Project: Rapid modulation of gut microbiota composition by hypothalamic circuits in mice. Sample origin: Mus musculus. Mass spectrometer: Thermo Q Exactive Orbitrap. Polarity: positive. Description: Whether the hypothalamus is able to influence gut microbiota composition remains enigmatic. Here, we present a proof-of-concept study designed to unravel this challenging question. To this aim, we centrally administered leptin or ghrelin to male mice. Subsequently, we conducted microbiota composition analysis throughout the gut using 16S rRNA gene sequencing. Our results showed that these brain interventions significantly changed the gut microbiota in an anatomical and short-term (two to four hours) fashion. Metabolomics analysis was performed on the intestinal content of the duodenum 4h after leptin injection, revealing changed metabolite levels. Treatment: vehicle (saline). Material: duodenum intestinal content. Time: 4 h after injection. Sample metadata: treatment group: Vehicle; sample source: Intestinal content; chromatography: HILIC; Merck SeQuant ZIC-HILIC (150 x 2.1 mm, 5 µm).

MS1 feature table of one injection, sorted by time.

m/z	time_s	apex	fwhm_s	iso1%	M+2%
249.6734	766	3.7e5	13	-	-
248.1238	766	3.5e5	13	-	-
122.0812	766	1.9e5	13	-	-
146.0923	766	1.6e5	20	-	-
173.0210	766	1.6e5	20	-	-
98.9842	766	1.0e5	23	-	-
106.0525	766	9.4e4	55	-	-
602.2706	766	4.3e4	26	-	-
141.1134	770	1.2e6	42	-	-
115.0632	770	1.1e6	84	-	-
314.1231	770	6.6e5	13	-	-
234.1082	770	6.4e5	13	-	-
276.1187	770	4.9e5	10	-	-
67.0418	770	4.7e5	26	-	-
61.0399	770	4.1e5	234	-	-
121.0648	770	3.9e5	49	-	-
60.0811	770	3.0e5	119	-	-
786.5992	770	9.5e4	77	-	-
305.1451	770	8.4e4	16	-	-
190.1186	770	6.4e4	36	-	-
425.3367	770	6.4e4	39	-	-
180.0875	770	5.7e4	36	-	-
191.1025	770	5.4e4	23	-	-
109.0717	770	5.0e4	84	-	-
138.0549	770	4.9e4	45	-	-
409.3136	770	4.7e4	74	-	-
97.0635	770	4.6e4	39	-	-
400.3201	770	3.7e4	45	-	-
89.0791	770	3.7e4	52	-	-
123.0553	773	1.3e6	141	-	-
144.9821	773	1.2e6	93	-	-
148.0968	773	3.3e5	23	-	-
66.0340	773	2.7e5	116	-	-
114.0334	773	2.5e5	52	-	-
169.0607	773	2.3e5	42	-	-
113.1074	773	1.8e5	20	-	-
166.0805	773	1.3e5	58	-	-
101.0790	773	9.0e4	119	-	-
133.0737	773	8.7e4	26	-	-
80.0369	773	6.0e4	87	-	-
610.5392	773	6.0e4	36	-	-
152.1071	773	5.9e4	147	-	-
130.0610	773	5.6e4	74	-	-
179.1179	773	4.2e4	81	-	-
104.0706	776	1.7e6	19	-	-
74.0965	776	1.6e6	87	-	-
74.0601	776	1.6e6	58	-	-
122.0964	776	9.6e5	154	-	-
72.0809	776	7.9e5	32	-	-
177.0870	776	6.9e5	13	-	-
88.1121	776	2.9e5	90	-	-
240.9247	776	1.5e5	23	-	-
254.1496	776	1.4e5	16	-	-
139.0502	776	1.1e5	39	-	-
357.3552	776	1.1e5	119	-	-
205.0970	776	9.1e4	20	-	-
190.1436	776	8.3e4	90	-	-
344.2276	776	8.1e4	90	-	-
234.9564	776	7.1e4	29	-	-
112.0758	776	6.2e4	122	-	-
186.9810	776	5.6e4	74	-	-
373.3137	776	5.1e4	90	-	-
138.0662	776	4.9e4	52	-	-
114.0803	776	4.5e4	23	-	-
196.0967	776	3.8e4	19	-	-
218.1134	779	1.5e6	13	-	-
207.0975	779	1.1e6	13	-	-
350.7335	779	4.9e5	16	-	-
700.4602	779	3.8e5	10	-	-
116.1069	779	3.7e5	55	-	-
126.0550	779	2.9e5	176	-	-
169.0971	779	2.9e5	36	-	-
128.0818	779	2.4e5	96	-	-
121.0760	779	2.1e5	19	-	-
152.0704	779	1.5e5	96	-	-
252.1440	779	1.5e5	19	-	-
81.0472	779	1.4e5	96	-	-
132.1071	779	1.2e5	26	-	-
130.1226	779	1.1e5	157	-	-
110.0597	779	1.1e5	36	-	-
262.9066	779	8.9e4	22	-	-
126.1277	779	6.8e4	13	-	-
118.0904	779	6.7e4	51	-	-
208.1192	779	5.8e4	23	-	-
114.0774	779	5.8e4	71	-	-
352.2957	779	5.4e4	65	-	-
127.0502	779	5.2e4	49	-	-
174.1124	779	5.1e4	29	-	-
213.1232	779	4.8e4	19	-	-
150.1278	779	4.2e4	45	-	-
226.0120	779	4.0e4	42	-	-
219.1339	779	3.6e4	16	-	-
200.1029	779	3.3e4	23	-	-
133.0607	782	1.1e6	13	-	-
358.2080	782	3.4e5	13	-	-
343.2085	782	2.7e5	13	-	-
266.1595	782	2.4e5	23	-	-
278.1344	782	1.1e5	13	-	-
421.2551	782	7.0e4	19	-	-
182.0924	782	4.3e4	42	-	-
258.1099	786	6.3e5	13	-	-
439.2661	786	1.9e5	16	-	-
235.0923	786	1.4e5	16	-	-
415.1929	786	8.0e4	19	-	-
164.9300	786	6.7e4	26	-	-
158.9640	786	4.9e4	19	-	-
145.0971	786	4.5e4	22	-	-
73.0842	786	4.4e4	71	-	-
100.0757	789	1.6e6	48	-	-
142.9480	789	3.5e5	32	-	-
430.3020	789	1.1e5	13	-	-
96.0444	789	1.1e5	96	-	-
571.3425	789	8.3e4	13	-	-
158.9219	789	7.3e4	29	-	-
282.1182	789	7.2e4	16	-	-
319.1604	789	7.2e4	29	-	-
167.0128	789	4.3e4	68	-	-
115.0634	792	1.0e6	16	-	-
248.1238	792	6.8e5	13	-	-
204.0979	792	2.9e5	13	-	-
368.2287	792	9.4e4	23	-	-
240.1340	792	9.3e4	13	-	-
469.2770	792	9.1e4	13	-	-
319.1244	792	7.9e4	16	-	-
282.2789	792	7.0e4	81	-	-
634.5392	792	6.4e4	71	-	-
209.9460	792	4.8e4	13	-	-
638.5706	792	4.4e4	81	-	-
441.3401	792	3.4e4	16	-	-
104.0706	795	1.4e6	16	-	-
228.1222	795	3.3e4	22	-	-
227.1250	799	1.4e6	65	7	-
79.9897	799	1.1e6	32	-	-
114.0623	799	8.1e5	45	-	-
76.0758	799	3.1e5	722	-	-
601.3340	799	1.7e5	19	32	-
114.0912	799	1.4e5	87	-	-
95.0562	799	4.3e4	16	-	-
133.1052	802	1.3e6	86	-	-
72.0808	802	8.4e5	16	-	-
540.3141	802	2.9e5	13	-	-
276.6605	805	1.9e5	13	-	-
221.0181	805	1.6e5	16	-	-
154.0722	805	9.9e4	42	-	-
157.0972	805	9.0e4	205	-	-
92.1102	805	8.3e4	38	-	-
759.5712	805	7.9e4	122	-	-
238.0993	805	5.2e4	93	-	-
167.0818	805	5.2e4	112	-	-
794.2972	808	1.1e6	13	-	-
98.9833	808	6.9e5	13	-	-
553.1689	808	5.3e5	13	-	-
117.0657	808	3.1e5	19	-	-
166.0617	808	2.8e5	13	-	-
166.0264	808	2.6e5	16	-	-
64.7771	808	2.4e5	13	-	-
114.0326	808	2.0e5	32	-	-
92.0023	808	1.5e5	16	-	-
354.3364	808	1.3e5	192	-	-
105.1103	808	1.3e5	16	-	-
130.1086	808	8.2e4	148	-	-
146.0600	808	7.6e4	119	-	-
185.0921	808	7.5e4	42	-	-
171.1128	808	7.2e4	16	-	-
139.1190	811	1.2e6	128	-	-
371.1685	811	9.0e5	16	-	-
258.0838	811	7.6e5	16	-	-
60.0811	811	3.4e5	67	-	-
131.0814	811	3.3e5	19	-	-
308.0900	811	3.1e5	19	-	-
83.0406	811	2.4e5	29	-	-
443.5888	811	1.6e5	16	-	-
173.1285	811	1.4e5	16	-	-
387.2968	811	1.1e5	16	-	-
159.1126	811	8.1e4	26	-	-
123.0996	811	7.6e4	89	-	-
71.0241	811	7.6e4	16	-	-
179.0637	811	6.8e4	167	-	-
108.0682	815	5.6e5	192	9	-
86.0964	815	4.2e5	67	-	-
83.0807	815	2.7e5	48	-	-
373.2806	815	2.5e5	55	-	-
515.3545	815	1.9e5	19	-	-
372.3105	815	1.8e5	154	-	-
102.0662	815	1.1e5	125	-	-
81.0643	815	6.4e4	102	-	-
178.1225	815	5.5e4	160	-	-
67.0418	818	5.1e5	118	-	-
163.0713	818	4.9e5	13	-	-
114.0988	818	3.1e5	61	-	-
368.2288	818	2.2e5	13	-	-
138.1025	818	1.2e5	32	-	-
139.0502	818	1.0e5	128	-	-
308.1087	818	9.0e4	13	-	-
176.1030	818	7.5e4	35	-	-
228.1956	818	5.6e4	51	-	-
115.0632	821	1.2e6	38	-	-
269.1605	821	1.2e6	13	-	-
141.1134	821	9.4e5	54	9	-
72.0808	821	6.7e5	48	-	-
83.0579	821	4.8e5	35	-	-
157.0608	821	3.4e5	58	-	-
387.2709	821	3.4e5	13	-	-
625.1149	821	3.1e5	13	-	-
608.0885	821	2.9e5	13	-	-
138.0581	821	1.4e5	16	-	-
348.0699	821	9.1e4	22	-	-
182.0924	821	9.0e4	16	-	-
357.3555	821	8.1e4	29	-	-
181.1334	821	7.8e4	70	-	-
502.4979	821	7.4e4	29	-	-
432.2799	821	5.3e4	48	-	-
114.0451	821	4.8e4	26	-	-
100.0505	821	4.0e4	51	-	-
310.3101	821	3.9e4	19	-	-
416.2861	821	3.8e4	42	-	-
97.0635	821	3.3e4	51	-	-
324.0588	824	2.8e5	16	-	-
204.0866	824	2.5e5	19	-	-
372.2237	824	2.5e5	19	-	-
456.3177	824	2.1e5	16	27	-
517.3340	824	1.9e5	10	-	-
430.3021	824	9.0e4	22	-	-
346.0404	824	7.1e4	13	-	-
131.1203	824	5.6e4	80	-	-
165.1022	824	5.0e4	51	-	-
139.9879	824	4.5e4	48	-	-
181.0971	824	4.5e4	48	-	-
132.1131	824	3.7e4	16	-	-
406.2943	824	3.6e4	42	-	-
283.1012	827	1.8e5	13	-	-
168.0655	827	4.1e4	19	-	-
437.2505	830	5.2e5	16	17	-
329.1928	830	2.9e5	13	-	-
142.9480	830	1.5e5	48	-	-
106.0685	830	9.2e4	70	-	-
84.0443	830	7.9e4	334	-	-
219.1288	830	7.8e4	13	-	-
110.0589	830	7.0e4	57	-	-
180.9897	830	5.8e4	48	-	-
62.0603	834	1.3e6	48	4	-
136.0481	834	5.9e5	58	-	-
142.0264	834	2.9e5	51	-	-
173.0784	834	1.1e5	54	-	-
374.1818	834	9.7e4	13	-	-
222.1487	834	6.0e4	42	-	-
182.0302	834	5.8e4	38	-	-
228.1222	834	5.0e4	48	-	-
80.9479	834	4.7e4	42	-	-
87.0440	834	4.4e4	48	-	-
192.1083	834	4.1e4	35	-	-
202.1549	834	4.1e4	42	-	-
560.3178	834	3.8e4	13	-	-
137.1073	834	3.3e4	13	-	-
126.1278	834	3.1e4	42	-	-
193.0819	837	1.0e6	13	-	-
234.1082	837	6.6e5	13	-	-
256.0901	837	2.0e5	13	-	-
294.1290	837	9.3e4	13	-	-
152.0220	837	8.6e4	54	-	-
114.0517	837	5.7e4	86	-	-
223.9883	837	5.7e4	51	-	-
635.5425	837	3.9e4	35	-	-
204.1342	837	3.6e4	35	-	-
245.1857	840	5.7e5	13	-	-
303.1448	840	3.3e5	13	-	-
387.2712	840	1.6e5	19	-	-
75.0634	840	6.9e4	109	-	-
118.0905	840	4.0e4	19	-	-
345.2492	840	3.7e4	16	-	-
425.2505	843	2.2e5	13	-	-
340.1975	843	1.7e5	22	-	-
81.0474	843	1.1e5	13	-	-
104.0706	846	1.3e6	19	-	-
114.0695	846	5.9e5	112	15	-
359.2649	846	4.3e5	16	18	-
121.0648	846	3.7e5	51	-	-
114.0716	846	3.5e5	228	-	-
334.6625	846	1.7e5	13	-	-
391.2367	846	1.1e5	13	-	-
132.1069	846	7.3e4	35	-	-
118.0652	846	5.4e4	128	-	-
239.1487	846	3.9e4	26	-	-
156.1018	846	3.7e4	42	-	-
158.9219	846	3.5e4	35	-	-
222.1342	846	3.3e4	32	-	-
183.1128	846	3.0e4	35	-	-
114.0341	850	2.9e5	61	-	-
379.1455	850	2.7e5	13	-	-
220.0927	850	2.5e5	13	-	-
456.2929	850	1.7e5	16	-	-
209.9459	850	7.3e4	48	-	-
122.0599	850	5.4e4	54	-	-
81.0253	850	4.9e4	118	-	-
217.1046	850	3.1e4	32	-	-
100.0757	853	1.7e6	48	-	-
82.0481	853	8.0e5	80	-	-
231.1701	853	2.5e5	16	-	-
66.0340	853	2.4e5	35	-	-
417.2453	853	1.4e5	13	-	-
614.8429	853	1.2e5	13	-	-
90.9766	853	1.1e5	48	-	-
148.9934	853	9.1e4	48	-	-
486.3033	853	9.0e4	16	-	-
110.0595	853	7.6e4	48	-	-
158.9640	853	6.9e4	42	-	-
186.9810	853	6.6e4	54	-	-
154.0862	853	5.1e4	54	-	-
167.1179	853	4.9e4	48	-	-
137.0510	853	4.7e4	58	-	-
86.0236	853	4.0e4	48	-	-
234.9563	853	4.0e4	35	-	-
120.0905	853	3.4e4	45	-	-
172.1524	853	3.4e4	22	-	-
175.9543	853	3.2e4	35	-	-
189.1022	853	3.2e4	13	-	-
172.1080	853	3.2e4	32	-	-
167.0928	853	3.1e4	70	-	-
126.1024	853	2.9e4	19	-	-
301.1867	856	3.7e5	13	-	-
370.2081	856	1.3e5	19	-	-
114.0909	856	1.1e5	29	-	-
269.1072	856	5.7e4	54	-	-
226.0120	856	5.4e4	51	-	-
114.0808	856	4.6e4	38	-	-
107.0605	856	3.5e4	42	-	-
342.1558	859	3.0e5	16	-	-
467.2606	859	4.2e4	13	-	-
157.1334	859	2.8e4	22	-	-
114.0704	862	8.5e5	267	-	-
121.0648	862	2.9e5	32	-	-
107.9669	862	2.5e5	45	-	-
533.3288	862	1.9e5	13	-	-
150.0769	862	1.4e5	61	-	-
181.9882	862	1.3e5	54	-	-
132.1071	862	1.1e5	45	-	-
81.0427	862	1.1e5	45	-	-
123.9408	862	6.2e4	45	-	-
199.9752	862	6.2e4	35	-	-
97.0760	862	5.9e4	54	-	-
441.2449	862	5.6e4	16	-	-
142.9385	862	4.3e4	22	-	-
141.0481	862	3.3e4	29	-	-
74.0601	866	1.8e6	64	-	-
287.1169	866	1.3e6	13	-	-
269.1606	866	8.3e5	13	-	-
72.0809	866	6.6e5	45	-	-
340.1976	866	5.1e5	10	-	-
114.0988	866	2.6e5	38	-	-
114.0741	866	1.5e5	38	-	-
385.2554	866	8.7e4	32	-	-
101.0710	866	6.8e4	51	-	-
310.3098	866	3.5e4	16	-	-
100.0757	869	1.4e6	13	-	-
104.1070	869	5.0e5	99	-	-
326.1818	869	7.7e4	13	-	-
78.0460	869	3.7e4	32	-	-
184.0621	872	1.3e6	16	-	-
184.0056	872	8.4e5	10	-	-
83.0579	872	5.2e5	32	-	-
184.1385	872	5.2e5	16	-	-
83.0578	872	4.6e5	45	-	-
83.0404	872	2.5e5	19	-	-
469.6635	872	2.1e5	13	33	-
127.0325	872	2.1e5	170	-	-
114.0555	872	1.3e5	26	-	-
297.5880	872	1.0e5	25	-	-
286.5970	872	9.6e4	19	-	-
480.6542	872	9.3e4	13	-	-
114.0757	872	9.0e4	61	-	-
114.0778	872	7.6e4	83	-	-
782.5672	872	7.3e4	32	-	-
427.1053	872	7.2e4	22	-	-
68.0496	872	6.1e4	176	-	-
164.1070	872	4.9e4	135	-	-
150.1277	872	3.6e4	26	-	-
149.0711	872	3.5e4	106	-	-
115.0652	872	3.4e4	22	-	-
185.0707	875	1.4e6	13	-	-
124.9997	875	1.2e6	13	-	-
389.1209	875	1.1e6	26	14	-
222.0290	875	1.1e6	16	-	-
297.1319	875	9.2e5	26	13	-
84.0574	875	6.5e5	90	6	-
733.2713	875	4.9e5	10	-	-
98.9837	875	3.5e5	16	-	-
166.0263	875	3.5e5	16	-	-
572.1871	875	3.2e5	19	18	-
187.0806	875	2.2e5	13	-	-
652.7299	875	1.9e5	13	-	-
91.7833	875	1.6e5	16	-	-
485.6322	875	1.5e5	16	-	-
550.7071	875	1.5e5	10	-	-
302.5657	875	1.5e5	25	-	-
117.0658	875	1.4e5	26	-	-
405.0938	875	1.3e5	16	-	-
394.0986	875	1.2e5	22	-	-
128.1070	875	1.1e5	828	-	-
224.0273	875	1.0e5	13	-	-
140.0107	875	1.0e5	22	-	-
